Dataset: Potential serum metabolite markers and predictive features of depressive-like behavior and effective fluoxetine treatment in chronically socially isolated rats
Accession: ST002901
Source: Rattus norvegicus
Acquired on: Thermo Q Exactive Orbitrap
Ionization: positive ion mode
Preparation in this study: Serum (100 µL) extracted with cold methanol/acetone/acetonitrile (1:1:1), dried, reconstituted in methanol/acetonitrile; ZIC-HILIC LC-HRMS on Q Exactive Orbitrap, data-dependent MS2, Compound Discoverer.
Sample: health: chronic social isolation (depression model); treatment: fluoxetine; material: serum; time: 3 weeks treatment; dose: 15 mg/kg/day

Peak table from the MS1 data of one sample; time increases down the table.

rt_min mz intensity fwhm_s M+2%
7.53 254.1368 7.2e4 20 -
7.53 141.9580 7.1e4 23 -
7.53 230.2473 6.7e4 30 -
7.53 212.1488 6.5e4 33 -
7.53 153.1020 6.2e4 47 -
7.53 201.9906 5.7e4 27 -
7.53 300.1796 5.4e4 16 -
7.53 285.3336 5.0e4 50 -
7.53 133.0624 4.7e4 53 -
7.53 107.0603 4.5e4 63 -
7.53 147.9834 4.3e4 202 -
7.53 128.9505 4.1e4 20 -
7.53 93.0446 3.5e4 40 -
7.53 326.3773 3.3e4 30 -
7.58 84.0806 1.4e6 109 -
7.58 229.1178 1.4e6 13 -
7.58 476.2760 1.0e6 20 -
7.58 459.2494 8.4e5 20 -
7.58 130.1588 6.1e5 63 -
7.58 342.3358 5.8e5 36 -
7.58 335.0210 5.6e5 13 -
7.58 414.9777 5.2e5 13 -
7.58 356.1331 3.7e5 13 -
7.58 183.1124 3.5e5 13 -
7.58 366.3357 3.1e5 36 -
7.58 114.0912 2.7e5 130 -
7.58 370.3669 2.6e5 26 -
7.58 184.1329 2.4e5 16 -
7.58 141.1132 2.3e5 53 -
7.58 171.1489 2.2e5 80 -
7.58 441.2390 2.1e5 20 -
7.58 194.1172 2.0e5 36 -
7.58 390.3356 1.8e5 16 -
7.58 255.0645 1.7e5 13 -
7.58 287.2360 1.3e5 20 -
7.58 368.3514 1.0e5 56 -
7.58 140.0105 1.0e5 23 -
7.58 256.2992 1.0e5 63 -
7.58 141.9831 9.9e4 67 -
7.58 119.0895 9.7e4 50 -
7.58 151.0963 9.2e4 53 -
7.58 121.0645 8.8e4 20 -
7.58 368.4239 7.9e4 73 -
7.58 98.9840 7.6e4 40 -
7.58 263.2363 7.1e4 16 -
7.58 220.0996 6.0e4 23 -
7.58 60.0808 5.8e4 26 -
7.58 169.0968 5.7e4 16 -
7.58 481.2314 5.6e4 16 -
7.58 258.1342 5.6e4 26 -
7.58 298.3458 5.5e4 20 -
7.58 115.0752 5.3e4 40 -
7.58 157.0057 4.9e4 43 -
7.58 328.3202 4.6e4 26 -
7.58 159.1237 4.4e4 40 -
7.58 145.0493 4.4e4 73 -
7.58 168.1227 4.4e4 30 -
7.58 173.0203 4.2e4 13 -
7.58 128.1432 4.0e4 36 -
7.58 228.2318 3.8e4 23 -
7.58 208.1328 3.8e4 30 -
7.58 101.0725 3.4e4 23 -
7.58 144.1744 2.6e4 20 -
7.64 319.1644 1.1e6 13 -
7.64 88.0391 6.3e5 66 -
7.64 452.2761 6.0e5 20 -
7.64 435.2495 5.7e5 20 -
7.64 137.0456 5.4e5 13 -
7.64 417.2391 3.5e5 16 -
7.64 332.2428 2.9e5 13 -
7.64 200.1277 2.8e5 16 -
7.64 156.0652 2.3e5 26 -
7.64 190.1433 2.2e5 13 -
7.64 83.0519 1.9e5 76 -
7.64 302.1953 1.5e5 26 -
7.64 354.2266 1.3e5 10 -
7.64 170.1172 1.1e5 60 -
7.64 180.1016 1.1e5 40 -
7.64 110.5216 1.0e5 53 -
7.64 129.1020 8.4e4 60 -
7.64 172.1328 7.3e4 33 -
7.64 226.1070 7.1e4 26 -
7.64 457.2321 4.5e4 13 -
7.64 85.0395 4.0e4 47 -
7.64 144.1380 3.8e4 20 -
7.64 421.2696 3.7e4 13 -
7.69 123.0550 8.0e5 60 -
7.69 128.0704 4.9e5 13 -
7.69 156.1017 2.7e5 13 -
7.69 259.9297 2.3e5 13 -
7.69 257.9316 2.1e5 13 -
7.69 181.0969 1.7e5 13 -
7.69 122.0268 1.7e5 63 -
7.69 393.2389 1.3e5 20 -
7.69 83.0706 1.1e5 26 -
7.69 218.9031 1.1e5 13 -
7.69 152.0703 1.1e5 40 -
7.69 428.2762 9.1e4 13 -
7.69 180.0653 8.0e4 36 -
7.69 60.0558 7.9e4 20 -
